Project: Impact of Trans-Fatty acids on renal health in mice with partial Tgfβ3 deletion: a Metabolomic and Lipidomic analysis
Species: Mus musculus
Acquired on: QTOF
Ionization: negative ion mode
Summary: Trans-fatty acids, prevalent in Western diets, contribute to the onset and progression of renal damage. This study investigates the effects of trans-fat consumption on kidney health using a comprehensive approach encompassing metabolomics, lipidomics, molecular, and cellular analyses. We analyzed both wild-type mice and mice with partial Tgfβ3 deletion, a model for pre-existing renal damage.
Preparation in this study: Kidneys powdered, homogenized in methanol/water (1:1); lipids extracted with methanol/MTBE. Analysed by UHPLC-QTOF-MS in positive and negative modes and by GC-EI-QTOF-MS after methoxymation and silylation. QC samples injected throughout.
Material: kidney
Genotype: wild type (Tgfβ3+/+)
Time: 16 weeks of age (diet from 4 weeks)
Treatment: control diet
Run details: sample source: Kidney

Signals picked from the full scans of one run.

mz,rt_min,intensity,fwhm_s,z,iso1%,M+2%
123.878,27.23,2.1e3,295,-,-,-
440.887,27.23,1.3e3,238,-,-,-
123.006,27.23,1.1e3,33,-,-,-
596.007,27.23,1.0e3,15,-,-,-
246.934,27.23,1.0e3,14,-,-,-
116.928,27.24,1.2e3,108,-,-,-
384.935,27.24,1.1e3,7,-,-,-
494.872,27.24,1.0e3,36,-,-,-
112.932,27.28,1.4e3,285,-,-,-
544.818,27.28,1.0e3,49,-,-,-
293.877,27.29,1.3e3,47,-,-,-
205.985,27.31,1.2e3,21,-,-,-
351.906,27.31,1.1e3,22,-,-,-
404.857,27.33,1.2e3,37,-,-,-
294.882,27.33,1.1e3,6,-,-,-
166.922,27.34,1.4e3,37,-,-,-
262.912,27.34,1.2e3,224,-,-,-
122.895,27.34,1.1e3,26,-,-,-
686.758,27.36,1.1e3,20,-,-,-
204.955,27.38,1.3e3,7,-,-,-
754.076,27.39,1.5e3,341,-,-,-
302.928,27.39,1.1e3,111,-,-,-
185.924,27.39,1.0e3,37,-,-,-
666.062,27.41,1.6e3,310,-,-,-
233.943,27.43,1.1e3,14,-,-,-
255.939,27.44,1.1e3,19,-,-,-
221.025,27.44,1.1e3,33,-,-,-
180.914,27.46,2.1e3,17,-,-,-
236.927,27.48,1.3e3,44,-,-,-
602.795,27.49,1.1e3,20,-,-,-
524.978,27.51,1.0e3,11,-,-,-
255.009,27.53,1.5e3,30,-,-,-
340.984,27.53,1.1e3,26,-,-,-
191.001,27.54,1.6e3,601,-,-,-
681.058,27.54,1.3e3,104,-,-,-
266.151,27.54,1.1e3,9,-,-,-
224.908,27.54,1.0e3,46,-,-,-
278.907,27.56,1.0e3,20,-,-,-
233.946,27.59,1.2e3,5,-,-,-
194.951,27.61,1.2e3,95,-,-,-
129.976,27.63,1.2e3,84,-,-,-
460.000,27.64,1.3e3,26,-,-,-
61.989,27.64,1.2e3,26,-,-,-
545.969,27.64,1.1e3,26,-,-,-
312.172,27.66,1.3e3,66,-,-,-
478.823,27.66,1.1e3,15,-,-,-
258.931,27.68,1.5e3,5,-,-,-
294.953,27.68,1.3e3,137,-,-,-
489.828,27.68,1.1e3,40,-,-,-
118.943,27.69,2.0e3,712,-,-,-
229.917,27.71,1.3e3,177,-,-,-
116.928,27.71,1.2e3,94,-,-,-
305.914,27.71,1.2e3,81,-,-,-
604.796,27.71,1.1e3,37,-,-,-
178.953,27.73,1.5e3,239,-,-,-
451.969,27.73,1.0e3,12,-,-,-
413.000,27.74,1.3e3,96,-,-,-
466.827,27.74,1.2e3,110,-,-,-
136.895,27.74,1.1e3,6,-,-,-
376.950,27.76,1.0e3,22,-,-,-
608.804,27.78,1.1e3,72,-,-,-
219.870,27.78,1.0e3,22,-,-,-
255.940,27.78,1.0e3,25,-,-,-
180.913,27.79,2.3e3,40,-,-,-
219.966,27.81,2.0e3,284,-,-,-
831.950,27.83,1.1e3,30,-,-,-
68.996,27.84,1.4e3,343,-,-,-
326.876,27.84,1.1e3,17,-,-,-
294.884,27.84,1.1e3,24,-,-,-
96.939,27.84,1.1e3,17,-,-,-
494.872,27.84,1.1e3,34,-,-,-
274.863,27.88,1.5e3,551,-,-,-
290.928,27.88,1.3e3,54,-,-,-
201.893,27.88,1.1e3,80,-,-,-
134.988,27.89,1.6e3,268,-,-,-
170.912,27.89,1.1e3,6,-,-,-
562.969,27.93,1.0e3,34,-,-,-
128.900,27.94,1.3e3,26,-,-,-
250.982,27.94,1.3e3,125,-,-,-
308.860,27.96,1.9e3,644,-,-,-
292.887,27.96,1.1e3,6,-,-,-
724.953,27.96,1.0e3,28,-,-,-
676.791,27.96,1.0e3,19,-,-,-
225.897,27.98,1.2e3,65,-,-,-
398.884,27.98,1.1e3,37,-,-,-
589.762,27.98,1.0e3,113,-,-,-
151.893,27.99,1.4e3,39,-,-,-
164.837,27.99,1.2e3,27,-,-,-
122.894,27.99,1.1e3,13,-,-,-
375.843,28.01,2.6e3,707,-,-,-
191.931,28.01,2.0e3,31,-,-,-
334.866,28.01,1.3e3,116,-,-,-
367.902,28.01,1.0e3,14,-,-,-
137.900,28.03,2.6e3,370,-,-,-
155.989,28.03,1.1e3,52,-,-,-
157.931,28.03,1.0e3,17,-,-,-
365.889,28.04,1.2e3,55,-,-,-
194.898,28.04,1.0e3,24,-,-,-
1019.956,28.09,1.6e3,300,-,-,-
293.878,28.09,1.1e3,40,-,-,-
166.866,28.09,1.1e3,24,-,-,-
128.932,28.09,1.0e3,8,-,-,-
489.826,28.09,1.0e3,34,-,-,-
276.900,28.09,1.0e3,8,-,-,-
257.923,28.11,1.8e3,15,-,-,-
392.882,28.11,1.2e3,43,-,-,-
203.889,28.13,1.3e3,174,-,-,-
622.771,28.13,1.3e3,254,-,-,-
106.926,28.13,1.2e3,43,-,-,-
451.969,28.13,1.0e3,50,-,-,-
181.926,28.14,1.6e3,182,-,-,-
404.854,28.14,1.1e3,17,-,-,-
688.757,28.14,1.1e3,140,-,-,-
231.989,28.16,1.2e3,69,-,-,-
201.893,28.16,1.2e3,51,-,-,-
439.815,28.18,1.3e3,35,-,-,-
480.880,28.19,1.4e3,356,-,-,-
303.914,28.21,1.4e3,128,-,-,-
329.959,28.23,1.1e3,16,-,-,-
740.080,28.26,1.5e3,319,-,-,-
351.906,28.26,1.2e3,49,-,-,-
166.867,28.26,1.1e3,40,-,-,-
521.776,28.28,1.8e3,691,-,-,-
330.895,28.28,1.3e3,48,-,-,-
250.982,28.29,1.2e3,89,-,-,-
56.964,28.33,1.3e3,32,-,-,-
185.925,28.33,1.3e3,67,-,-,-
204.955,28.34,1.7e3,31,-,-,-
105.014,28.34,1.7e3,362,-,-,-
276.898,28.34,1.3e3,12,-,-,-
458.862,28.34,1.1e3,110,-,-,-
303.882,28.36,1.4e3,270,-,-,-
321.891,28.36,1.4e3,60,-,-,-
148.948,28.38,1.0e3,13,-,-,-
211.918,28.39,2.2e3,653,-,-,-
294.953,28.41,1.4e3,108,-,-,-
233.945,28.41,1.3e3,47,-,-,-
129.976,28.41,1.0e3,8,-,-,-
393.172,28.41,1.0e3,35,-,-,-
293.878,28.43,1.2e3,23,-,-,-
363.925,28.43,1.1e3,16,-,-,-
174.908,28.43,1.0e3,8,-,-,-
190.977,28.44,1.0e3,32,-,-,-
224.985,28.44,1.0e3,16,-,-,-
295.990,28.46,1.6e3,114,-,-,-
352.924,28.48,1.0e3,27,-,-,-
148.940,28.49,1.2e3,16,-,-,-
900.947,28.49,1.1e3,210,-,-,-
412.894,28.49,1.1e3,12,-,-,-
1049.934,28.49,1.0e3,34,-,-,-
340.984,28.51,1.1e3,55,-,-,-
255.940,28.53,1.1e3,27,-,-,-
311.961,28.54,1.1e3,17,-,-,-
365.890,28.56,1.0e3,21,-,-,-
418.847,28.56,1.0e3,21,-,-,-
233.930,28.56,1.0e3,22,-,-,-
276.896,28.58,1.4e3,12,-,-,-
157.931,28.58,1.1e3,7,-,-,-
465.919,28.59,1.0e3,35,-,-,-
195.948,28.61,1.2e3,14,-,-,-
246.934,28.61,1.1e3,36,-,-,-
128.899,28.63,1.2e3,42,-,-,-
194.951,28.63,1.1e3,82,-,-,-
262.911,28.63,1.1e3,19,-,-,-
151.890,28.64,1.7e3,29,-,-,-
121.029,28.64,1.4e3,31,-,-,-
166.923,28.64,1.2e3,57,-,-,-
164.837,28.64,1.2e3,88,-,-,-
337.206,28.64,1.1e3,13,-,-,-
326.877,28.66,1.2e3,15,-,-,-
224.907,28.66,1.1e3,77,-,-,-
618.781,28.66,1.1e3,19,-,-,-
412.895,28.66,1.0e3,5,-,-,-
367.902,28.68,1.2e3,43,-,-,-
339.874,28.69,1.5e3,16,-,-,-
122.895,28.69,1.1e3,41,-,-,-
404.860,28.73,1.3e3,11,-,-,-
452.848,28.73,1.0e3,38,-,-,-
608.037,28.73,1.0e3,14,-,-,-
470.835,28.73,1.0e3,11,-,-,-
444.015,28.74,1.1e3,8,-,-,-
129.976,28.74,1.1e3,17,-,-,-
276.894,28.76,1.4e3,14,-,-,-
229.917,28.76,1.2e3,7,-,-,-
774.949,28.76,1.2e3,11,-,-,-
670.776,28.76,1.1e3,29,-,-,-
291.882,28.78,1.2e3,34,-,-,-
172.868,28.79,2.7e3,429,-,-,-
606.038,28.79,2.4e3,307,-,-,-
151.892,28.79,1.5e3,30,-,-,-
404.854,28.81,1.2e3,44,-,-,-
139.007,28.83,1.0e3,8,-,-,-
137.873,28.84,1.0e3,29,-,-,-
268.897,28.86,2.0e3,683,-,-,-
290.929,28.86,1.3e3,146,-,-,-
236.928,28.86,1.2e3,9,-,-,-
221.025,28.86,1.0e3,23,-,-,-
392.881,28.89,1.2e3,42,-,-,-
291.886,28.89,1.2e3,23,-,-,-
589.762,28.89,1.1e3,50,-,-,-
239.947,28.91,1.2e3,103,-,-,-
174.907,28.91,1.1e3,10,-,-,-
222.982,28.93,1.5e3,66,-,-,-
176.909,28.93,1.4e3,74,-,-,-
525.774,28.93,1.2e3,105,-,-,-
118.897,28.93,1.2e3,79,-,-,-
181.992,28.94,1.3e3,251,-,-,-
336.876,28.99,2.5e3,10,-,-,-
162.933,28.99,1.4e3,260,-,-,-
129.975,28.99,1.1e3,29,-,-,-
326.877,29.01,1.3e3,13,-,-,-
336.863,29.03,3.6e3,68,-,-,-
262.912,29.03,1.2e3,69,-,-,-
328.843,29.03,1.1e3,34,-,-,-
451.969,29.03,1.0e3,6,-,-,-
225.026,29.04,1.3e3,41,-,-,-
195.947,29.04,1.1e3,16,-,-,-
219.951,29.06,1.5e3,14,-,-,-
134.988,29.08,1.2e3,71,-,-,-
468.831,29.09,1.7e3,281,-,-,-
225.897,29.09,1.2e3,61,-,-,-
233.946,29.09,1.0e3,18,-,-,-
143.937,29.13,2.0e3,601,-,-,-
206.942,29.13,1.4e3,106,-,-,-
956.966,29.13,1.2e3,638,-,-,-
341.109,29.13,1.1e3,49,-,-,-
608.803,29.13,1.1e3,35,-,-,-
116.986,29.14,1.4e3,179,-,-,-
618.779,29.14,1.3e3,79,-,-,-
305.913,29.14,1.2e3,43,-,-,-
457.787,29.14,1.0e3,28,-,-,-
128.900,29.16,1.2e3,69,-,-,-
489.827,29.16,1.2e3,88,-,-,-
255.940,29.16,1.1e3,15,-,-,-
294.884,29.18,1.1e3,58,-,-,-
681.058,29.19,1.2e3,85,-,-,-
511.823,29.19,1.1e3,95,-,-,-
339.873,29.21,1.7e3,35,-,-,-
404.859,29.21,1.3e3,25,-,-,-
200.987,29.21,1.1e3,7,-,-,-
534.019,29.21,1.0e3,88,-,-,-
392.883,29.21,1.0e3,13,-,-,-
471.837,29.21,1.0e3,64,-,-,-
814.098,29.23,1.4e3,372,-,-,-
805.069,29.24,1.1e3,61,-,-,-
888.937,29.26,1.7e3,376,-,-,-
112.932,29.26,1.2e3,42,-,-,-
255.941,29.26,1.1e3,27,-,-,-
466.826,29.26,1.0e3,13,-,-,-
246.934,29.26,1.0e3,31,-,-,-
194.898,29.29,1.1e3,10,-,-,-
204.955,29.31,1.5e3,10,-,-,-
363.926,29.31,1.1e3,26,-,-,-
148.948,29.33,1.3e3,11,-,-,-
305.862,29.34,2.2e3,132,-,-,-
116.928,29.34,1.3e3,35,-,-,-
236.928,29.34,1.1e3,29,-,-,-
610.808,29.34,1.1e3,17,-,-,-
174.907,29.34,1.0e3,18,-,-,-
171.875,29.38,1.5e3,132,-,-,-
340.984,29.39,1.3e3,198,-,-,-
390.874,29.39,1.1e3,18,-,-,-
195.947,29.39,1.0e3,40,-,-,-
308.907,29.41,1.3e3,25,-,-,-
392.882,29.41,1.2e3,27,-,-,-
822.945,29.41,1.0e3,10,-,-,-
166.866,29.43,1.1e3,35,-,-,-
656.031,29.44,1.2e3,271,-,-,-
137.873,29.44,1.2e3,34,-,-,-
233.946,29.46,1.0e3,14,-,-,-
291.884,29.48,1.2e3,13,-,-,-
190.977,29.48,1.1e3,60,-,-,-
248.885,29.49,1.4e3,13,-,-,-
225.026,29.49,1.1e3,26,-,-,-
950.946,29.49,1.0e3,38,-,-,-
96.939,29.49,1.0e3,5,-,-,-
200.940,29.51,1.2e3,72,-,-,-
312.172,29.53,1.0e3,42,-,-,-
676.789,29.54,1.1e3,24,-,-,-
418.847,29.54,1.0e3,25,-,-,-
61.989,29.56,1.1e3,15,-,-,-
148.945,29.56,1.1e3,5,-,-,-
140.996,29.56,1.0e3,9,-,-,-
207.920,29.58,2.1e3,671,-,-,-
204.955,29.58,1.6e3,20,-,-,-
129.976,29.58,1.2e3,7,-,-,-
608.804,29.59,1.1e3,114,-,-,-
328.956,29.61,3.4e3,279,-,-,-
258.932,29.63,1.9e3,27,-,-,-
879.088,29.63,1.2e3,143,-,-,-
952.106,29.64,1.2e3,255,-,-,-
478.824,29.64,1.1e3,33,-,-,-
480.815,29.64,1.0e3,48,-,-,-
225.915,29.66,1.4e3,139,-,-,-
181.992,29.66,1.3e3,17,-,-,-
351.906,29.66,1.1e3,66,-,-,-
607.039,29.68,1.3e3,308,-,-,-
742.955,29.68,1.1e3,117,-,-,-
292.888,29.68,1.1e3,18,-,-,-
248.883,29.69,1.8e3,125,-,-,-
166.922,29.69,1.3e3,104,-,-,-
117.936,29.69,1.3e3,153,-,-,-
365.889,29.69,1.1e3,54,-,-,-
413.000,29.69,1.1e3,50,-,-,-
534.019,29.71,1.1e3,25,-,-,-
278.907,29.73,1.1e3,23,-,-,-
488.830,29.74,1.8e3,432,-,-,-
293.879,29.74,1.2e3,62,-,-,-
134.988,29.74,1.1e3,86,-,-,-
112.932,29.76,1.0e3,9,-,-,-
256.934,29.78,1.5e3,161,-,-,-
407.861,29.78,1.1e3,23,-,-,-
321.892,29.79,1.4e3,180,-,-,-
231.929,29.79,1.1e3,17,-,-,-
141.888,29.79,1.1e3,14,-,-,-
200.987,29.79,1.1e3,22,-,-,-
339.874,29.81,1.7e3,173,-,-,-
276.897,29.81,1.5e3,39,-,-,-
404.856,29.81,1.4e3,44,-,-,-
462.880,29.81,1.3e3,41,-,-,-
334.867,29.81,1.1e3,9,-,-,-
484.826,29.81,1.0e3,16,-,-,-
310.861,29.83,1.2e3,48,-,-,-
384.863,29.83,1.1e3,34,-,-,-
91.022,29.83,1.1e3,6,-,-,-
151.894,29.84,1.1e3,11,-,-,-
730.050,29.86,1.8e3,261,-,-,-
129.976,29.86,1.2e3,7,-,-,-
680.057,29.88,1.7e3,319,-,-,-
224.907,29.88,1.1e3,13,-,-,-
471.838,29.89,1.3e3,30,-,-,-
452.850,29.89,1.1e3,16,-,-,-
532.020,29.91,3.4e3,301,-,-,-
291.883,29.93,1.3e3,64,-,-,-
305.914,29.93,1.1e3,43,-,-,-
233.944,29.93,1.1e3,12,-,-,-
466.829,29.93,1.0e3,23,-,-,-
447.973,29.94,2.7e3,197,1,32,-
341.109,29.94,1.1e3,108,-,-,-
258.983,29.94,1.1e3,24,-,-,-
258.932,29.96,1.9e3,26,-,-,-
451.969,29.96,1.2e3,135,-,-,-
226.996,29.96,1.1e3,7,-,-,-
774.949,29.96,1.1e3,58,-,-,-
255.939,29.98,1.2e3,33,-,-,-
205.985,29.98,1.2e3,5,-,-,-
148.939,29.98,1.0e3,10,-,-,-
458.863,29.99,1.2e3,60,-,-,-
440.887,29.99,1.1e3,89,-,-,-
444.012,30.01,1.2e3,42,-,-,-
236.928,30.03,1.2e3,32,-,-,-
589.763,30.03,1.0e3,38,-,-,-
336.860,30.04,3.0e3,6,-,-,-
148.952,30.04,1.2e3,10,-,-,-
457.786,30.04,1.1e3,60,-,-,-
366.906,30.06,2.9e3,681,-,-,-
231.930,30.06,1.5e3,98,-,-,-
96.939,30.06,1.4e3,19,-,-,-
137.873,30.06,1.1e3,10,-,-,-
466.826,30.06,1.0e3,33,-,-,-
302.928,30.09,1.3e3,251,-,-,-
375.951,30.11,3.9e3,285,-,-,-
148.943,30.13,1.3e3,7,-,-,-
418.847,30.13,1.3e3,55,-,-,-
372.901,30.13,1.2e3,162,-,-,-
203.941,30.13,1.1e3,63,-,-,-
308.906,30.14,1.1e3,67,-,-,-
129.975,30.14,1.1e3,45,-,-,-
121.029,30.16,1.1e3,8,-,-,-
200.940,30.16,1.1e3,52,-,-,-
148.948,30.16,1.1e3,10,-,-,-
337.868,30.18,1.8e3,73,-,-,-
188.947,30.18,1.7e3,85,-,-,-
205.985,30.18,1.2e3,14,-,-,-
622.772,30.21,1.2e3,124,-,-,-
363.926,30.21,1.1e3,59,-,-,-
84.939,30.21,1.1e3,19,-,-,-
154.897,30.21,1.1e3,12,-,-,-
334.865,30.21,1.1e3,39,-,-,-
638.955,30.23,1.3e3,330,-,-,-
233.945,30.24,1.3e3,28,-,-,-
225.897,30.26,1.3e3,79,-,-,-
106.926,30.26,1.0e3,20,-,-,-
181.992,30.28,1.3e3,23,-,-,-
439.815,30.28,1.2e3,63,-,-,-
278.909,30.28,1.0e3,17,-,-,-
459.002,30.29,2.2e3,295,-,-,-
329.029,30.29,2.0e3,181,-,-,-
303.915,30.31,1.1e3,27,-,-,-
56.964,30.31,1.0e3,8,-,-,-
620.775,30.33,1.5e3,717,-,-,-
732.048,30.33,1.1e3,183,-,-,-
452.849,30.33,1.0e3,25,-,-,-
268.982,30.34,1.0e3,12,-,-,-
293.878,30.36,1.1e3,20,-,-,-
351.906,30.36,1.0e3,10,-,-,-
824.945,30.36,1.0e3,66,-,-,-
236.930,30.38,1.1e3,7,-,-,-
255.010,30.39,1.8e3,227,-,-,-
460.000,30.39,1.6e3,246,-,-,-
